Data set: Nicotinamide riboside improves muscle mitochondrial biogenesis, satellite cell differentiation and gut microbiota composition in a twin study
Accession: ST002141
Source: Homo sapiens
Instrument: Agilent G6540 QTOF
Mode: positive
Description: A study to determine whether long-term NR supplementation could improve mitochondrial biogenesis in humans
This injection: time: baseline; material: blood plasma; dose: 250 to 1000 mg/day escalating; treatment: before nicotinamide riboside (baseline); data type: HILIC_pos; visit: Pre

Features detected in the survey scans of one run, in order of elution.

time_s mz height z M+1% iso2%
57 229.145 9.4e2 - - -
57 122.081 8.4e2 - - -
57 257.221 7.1e2 - - -
57 266.222 6.9e2 - - -
57 164.073 6.7e2 - - -
57 141.113 6.4e2 - - -
57 366.372 5.8e2 - - -
57 428.382 5.7e2 - - -
57 454.374 5.5e2 - - -
57 901.563 4.3e2 - - -
57 451.166 1.2e3 - - -
57 428.337 1.0e3 - - -
57 301.119 7.3e2 - - -
57 156.113 6.6e2 - - -
57 365.343 6.2e2 - - -
57 337.326 4.5e2 - - -
58 212.144 1.3e3 - - -
58 242.223 7.8e2 - - -
58 203.064 7.4e2 - - -
58 710.208 5.5e2 - - -
58 90.935 4.9e2 - - -
58 462.321 4.6e2 - - -
58 426.359 4.3e2 - - -
59 274.183 1.8e3 - - -
59 743.603 1.6e3 1 73 -
59 537.535 1.3e3 - - -
59 745.616 1.3e3 - - -
59 277.199 6.6e2 - - -
59 214.179 6.3e2 - - -
59 142.096 5.6e2 - - -
59 111.091 5.0e2 - - -
59 754.592 4.7e2 - - -
59 354.336 4.1e2 - - -
59 751.572 1.0e3 1 64 -
59 243.135 8.3e2 - - -
59 565.565 8.1e2 - - -
59 391.283 7.8e2 - - -
59 245.194 6.4e2 - - -
59 145.985 5.7e2 - - -
59 675.677 5.2e2 - - -
59 734.604 4.6e2 - - -
59 223.219 3.9e2 - - -
59 272.229 3.9e2 - - -
60 337.143 1.2e3 - - -
60 282.280 1.0e3 - - -
60 410.290 9.7e2 - - -
60 767.557 9.6e2 - - -
60 746.601 8.9e2 - - -
60 309.297 6.4e2 - - -
60 856.460 5.2e2 - - -
60 333.300 1.1e3 - - -
60 522.379 9.7e2 - - -
60 753.589 9.3e2 - - -
60 116.070 9.3e2 - - -
60 142.122 4.6e2 - - -
60 79.990 4.5e2 - - -
60 818.479 3.9e2 - - -
61 144.138 1.5e3 - - -
61 308.186 1.4e3 - - -
61 584.473 1.4e3 - - -
61 245.095 1.4e3 - - -
61 828.435 1.0e3 1 50 61
61 707.588 9.5e2 - - -
61 819.486 6.6e2 1 72 -
61 195.185 4.4e2 - - -
62 723.541 1.3e3 - - -
62 792.460 8.8e2 - - -
62 428.380 5.9e2 - - -
62 649.526 4.3e2 - - -
62 384.275 1.4e3 - - -
62 573.850 1.2e3 - - -
62 793.467 1.1e3 - - -
62 102.065 9.2e2 - - -
62 790.449 7.5e2 1 72 -
62 1432.158 7.3e2 1 57 -
62 730.032 6.1e2 2 128 -
62 385.278 6.1e2 - - -
62 713.558 4.3e2 - - -
63 274.201 2.0e3 - - -
63 739.516 1.3e3 - - -
63 779.538 1.1e3 - - -
63 802.494 6.9e2 - - -
63 1402.110 6.7e2 1 84 -
63 795.466 6.0e2 1 50 -
63 800.477 5.4e2 1 77 -
63 132.065 5.0e2 - - -
63 571.856 4.2e2 - - -
63 472.372 3.9e2 - - -
63 513.817 1.3e3 - - -
63 227.128 8.3e2 - - -
63 724.539 7.4e2 - - -
63 1461.138 6.1e2 - - -
63 125.000 5.7e2 - - -
63 273.220 5.2e2 - - -
63 1392.123 4.9e2 - - -
63 137.114 4.3e2 - - -
64 356.191 1.5e3 - - -
64 699.544 1.5e3 1 63 -
64 571.463 1.2e3 - - -
64 1376.090 8.1e2 1 71 -
64 826.425 6.4e2 - - -
64 113.107 5.4e2 - - -
64 753.522 5.2e2 - - -
65 248.168 7.6e2 - - -
65 740.518 7.2e2 - - -
65 562.422 7.1e2 - - -
65 398.374 1.0e3 - - -
65 707.489 8.1e2 - - -
65 170.129 4.6e2 - - -
65 802.406 3.9e2 - - -
66 697.525 9.7e2 1 64 -
66 800.407 6.4e2 - - -
66 391.341 6.2e2 - - -
66 131.064 6.1e2 - - -
66 370.247 5.7e2 - - -
66 672.523 5.6e2 - - -
66 774.464 3.9e2 - - -
67 395.327 1.1e3 - - -
67 312.158 8.4e2 - - -
67 659.513 7.3e2 1 49 -
67 218.076 7.0e2 - - -
67 351.329 6.7e2 - - -
67 586.271 6.2e2 - - -
67 708.495 6.1e2 - - -
67 237.231 6.0e2 - - -
67 289.292 4.9e2 - - -
67 440.381 4.9e2 - - -
67 178.159 4.4e2 - - -
67 556.441 1.7e3 - - -
67 396.333 8.7e2 - - -
67 377.185 8.0e2 - - -
67 213.196 5.4e2 - - -
67 711.486 4.2e2 - - -
67 587.279 3.9e2 - - -
67 256.263 3.8e2 - - -
68 358.259 1.6e3 - - -
68 488.276 1.2e3 - - -
68 472.303 9.6e2 - - -
68 164.103 6.7e2 - - -
68 528.436 4.9e2 - - -
68 365.342 4.5e2 - - -
68 665.457 4.2e2 - - -
68 288.290 1.8e3 - - -
68 340.351 6.5e2 - - -
68 746.569 6.2e2 - - -
68 176.144 4.7e2 - - -
68 366.371 4.3e2 - - -
68 319.284 4.0e2 - - -
69 284.186 1.7e3 - - -
69 285.189 6.6e2 - - -
69 381.312 6.2e2 - - -
69 781.556 6.2e2 - - -
69 538.539 5.0e2 - - -
69 280.240 4.8e2 - - -
69 309.297 4.7e2 - - -
69 347.316 4.5e2 - - -
69 364.143 4.1e2 - - -
70 168.123 7.6e2 - - -
70 200.165 5.9e2 - - -
70 202.179 5.4e2 - - -
70 626.301 5.4e2 - - -
70 271.202 5.3e2 - - -
70 272.186 1.2e3 - - -
70 346.260 7.1e2 - - -
70 172.956 5.7e2 - - -
70 557.440 5.5e2 - - -
70 408.329 4.7e2 - - -
70 633.496 4.3e2 - - -
70 156.138 4.0e2 - - -
71 550.385 2.0e3 1 36 -
71 266.223 9.2e2 - - -
71 181.061 6.4e2 - - -
71 229.199 5.9e2 - - -
71 297.252 5.6e2 - - -
71 213.142 5.6e2 - - -
71 601.470 4.6e2 - - -
71 422.347 4.1e2 - - -
71 619.480 1.5e3 - - -
71 302.196 1.3e3 - - -
71 676.284 1.0e3 1 36 -
71 538.387 9.3e2 - - -
71 316.321 9.2e2 - - -
71 203.064 8.4e2 - - -
71 100.112 7.3e2 - - -
71 243.135 6.8e2 - - -
71 136.051 4.9e2 - - -
71 358.092 4.9e2 - - -
71 116.107 4.7e2 - - -
72 606.451 1.0e3 1 37 -
72 497.423 7.5e2 - - -
72 312.161 6.2e2 - - -
72 74.097 6.1e2 - - -
72 590.318 4.3e2 - - -
72 89.060 4.2e2 - - -
72 157.169 4.2e2 - - -
73 566.321 9.7e2 - - -
73 226.179 8.6e2 - - -
73 391.284 7.5e2 - - -
73 122.081 5.7e2 - - -
73 582.294 5.6e2 - - -
73 608.465 4.7e2 - - -
73 425.366 1.1e3 - - -
73 620.495 7.5e2 - - -
73 536.370 6.7e2 - - -
73 347.311 4.3e2 - - -
74 1003.705 1.6e3 - - -
74 562.327 1.4e3 1 38 -
74 1067.702 1.4e3 1 62 50
74 613.257 1.3e3 1 53 46
74 504.344 1.3e3 - - -
74 624.292 5.1e2 - - -
74 602.345 4.5e2 - - -
74 768.590 4.2e2 - - -
74 312.325 1.1e3 - - -
74 195.148 8.6e2 - - -
74 580.433 8.3e2 - - -
74 257.222 6.3e2 - - -
74 732.347 5.0e2 - - -
74 812.612 4.6e2 - - -
75 560.312 1.8e3 1 31 -
75 1001.691 1.6e3 1 47 -
75 594.485 1.4e3 1 24 -
75 194.118 1.3e3 - - -
75 578.417 1.3e3 1 47 -
75 612.249 1.3e3 - - -
75 428.338 1.1e3 - - -
75 378.325 7.8e2 - - -
75 621.274 7.2e2 - - -
75 195.186 5.9e2 - - -
75 126.110 5.4e2 - - -
75 185.078 5.2e2 - - -
75 310.202 4.0e2 - - -
76 593.333 1.8e3 1 51 -
76 591.317 1.6e3 1 39 -
76 585.375 1.5e3 - - -
76 719.568 7.9e2 1 64 -
76 408.330 4.7e2 - - -
76 406.202 4.0e2 - - -
76 226.159 1.4e3 - - -
76 717.554 1.1e3 1 52 -
76 999.680 8.6e2 - - -
76 610.234 8.2e2 - - -
76 428.384 6.6e2 - - -
76 440.360 5.5e2 - - -
76 532.439 4.9e2 - - -
76 210.162 4.7e2 - - -
76 484.381 4.0e2 - - -
77 558.295 1.9e3 1 38 -
77 276.196 1.4e3 - - -
77 105.954 1.2e3 - - -
77 502.330 1.2e3 1 29 -
77 619.257 1.1e3 - - -
77 336.315 1.0e3 - - -
77 598.315 9.0e2 - - -
77 1029.682 8.7e2 - - -
77 598.387 7.0e2 - - -
77 312.157 6.9e2 - - -
77 242.222 6.0e2 - - -
77 122.055 5.4e2 - - -
77 1277.899 5.2e2 - - -
77 251.185 5.0e2 - - -
78 566.452 1.7e3 - - -
78 466.328 1.3e3 - - -
78 590.454 1.3e3 - - -
78 390.122 1.1e3 - - -
78 352.321 5.9e2 - - -
78 193.142 5.6e2 - - -
78 1106.570 4.7e2 - - -
78 1142.537 4.5e2 - - -
78 1062.656 4.1e2 - - -
78 591.457 9.1e2 - - -
78 90.935 7.1e2 - - -
78 975.676 7.1e2 1 51 -
78 1253.907 6.6e2 - - -
78 601.262 6.0e2 - - -
78 494.812 5.5e2 - - -
78 604.385 4.9e2 - - -
78 171.150 4.6e2 - - -
78 119.090 4.4e2 - - -
78 172.096 4.3e2 - - -
79 585.229 1.6e3 1 58 38
79 595.256 1.5e3 - - -
79 596.260 1.2e3 - - -
79 128.081 9.8e2 - - -
79 1080.566 9.4e2 1 65 -
79 226.181 7.5e2 - - -
79 111.092 7.1e2 - - -
79 251.156 5.8e2 - - -
79 454.375 5.1e2 - - -
79 513.423 5.0e2 - - -
79 237.233 4.3e2 - - -
79 691.538 4.1e2 - - -
79 989.656 1.4e3 - - -
79 590.321 1.1e3 - - -
79 1037.654 9.5e2 - - -
79 147.077 8.0e2 - - -
79 1135.672 6.9e2 - - -
80 1111.673 1.9e3 1 72 55
80 258.170 1.4e3 - - -
80 582.296 1.1e3 - - -
81 217.015 1.2e3 - - -
81 776.512 9.5e2 1 63 -
81 623.288 9.1e2 - - -
81 1061.651 7.4e2 - - -
81 590.380 6.0e2 - - -
81 562.423 5.3e2 - - -
81 585.477 5.3e2 - - -
81 391.346 4.8e2 - - -
81 562.326 1.9e3 - - -
81 172.119 1.1e3 - - -
81 525.093 4.5e2 - - -
82 59.060 1.6e3 - - -
82 136.049 1.2e3 - - -
82 152.022 9.1e2 - - -
82 1100.643 8.1e2 1 58 -
82 322.288 6.1e2 - - -
82 231.145 4.3e2 - - -
82 506.359 1.7e3 1 31 -
82 1589.047 8.8e2 1 116 -
82 1085.681 7.2e2 - - -
82 72.044 5.9e2 - - -
82 525.140 5.6e2 - - -
82 624.293 5.1e2 - - -
82 290.286 4.1e2 - - -
82 726.316 4.0e2 - - -
83 536.405 1.5e3 - - -
83 1567.067 1.4e3 1 83 -
83 336.309 6.8e2 - - -
83 1134.610 5.4e2 - - -
83 1099.630 5.2e2 - - -
84 396.161 1.4e3 - - -
84 621.272 1.3e3 1 40 -
84 534.353 6.3e2 - - -
84 1587.030 6.0e2 - - -
84 339.263 5.8e2 - - -
84 339.288 5.7e2 - - -
84 625.456 5.5e2 - - -
84 219.012 5.2e2 - - -
84 809.484 5.1e2 - - -
84 1281.930 4.8e2 - - -
84 330.227 8.4e2 - - -
84 1053.684 7.8e2 - - -
84 1096.615 7.1e2 - - -
84 243.287 6.8e2 - - -
85 619.256 1.4e3 - - -
85 584.261 1.0e3 - - -
85 1094.605 9.5e2 - - -
85 583.255 8.4e2 - - -
85 581.240 7.3e2 - - -
85 547.803 5.6e2 - - -
85 532.334 5.4e2 - - -
85 548.809 5.4e2 - - -
85 987.640 2.0e3 1 70 -
85 1559.002 1.4e3 1 106 -
85 1092.585 7.9e2 1 73 -
86 963.643 1.2e3 - - -
86 337.274 1.0e3 - - -
86 795.464 6.8e2 - - -
86 1277.905 6.4e2 1 63 64
86 1053.627 6.3e2 - - -
87 1042.132 1.6e3 1 87 54
87 782.967 1.3e3 2 69 -
87 1068.588 8.8e2 1 90 41
87 257.113 8.3e2 - - -
87 1532.988 6.6e2 1 90 -
87 578.392 4.0e2 - - -
87 1030.130 1.7e3 1 98 33
87 554.392 1.1e3 1 44 -
87 782.464 8.5e2 - - -
87 1540.925 4.3e2 - - -
88 1031.640 1.9e3 1 31 -
88 1508.988 1.3e3 1 78 -
88 599.440 1.1e3 - - -
88 1266.297 8.0e2 2 92 -
88 1253.902 7.9e2 1 79 -
88 670.327 5.7e2 - - -
88 1277.792 4.8e2 - - -
89 770.465 1.3e3 2 130 -
89 104.106 1.3e3 - - -
89 506.323 9.7e2 - - -
89 255.145 5.5e2 - - -
89 1029.128 4.5e2 - - -
89 1035.638 4.3e2 - - -
89 1146.611 3.9e2 - - -
89 1044.585 1.9e3 1 67 23
89 523.298 1.4e3 - - -
89 532.281 8.5e2 - - -
89 781.959 4.5e2 - - -
89 1106.569 3.8e2 - - -
90 142.087 2.0e3 - - -
90 516.307 1.9e3 1 31 -
90 1011.640 1.5e3 1 40 -
90 540.307 7.8e2 - - -
90 481.347 6.6e2 - - -
90 1091.598 4.8e2 - - -
90 1001.661 1.4e3 1 62 -
90 574.317 1.3e3 1 34 -
90 208.135 7.6e2 - - -
90 999.644 6.2e2 - - -
90 186.124 3.9e2 - - -
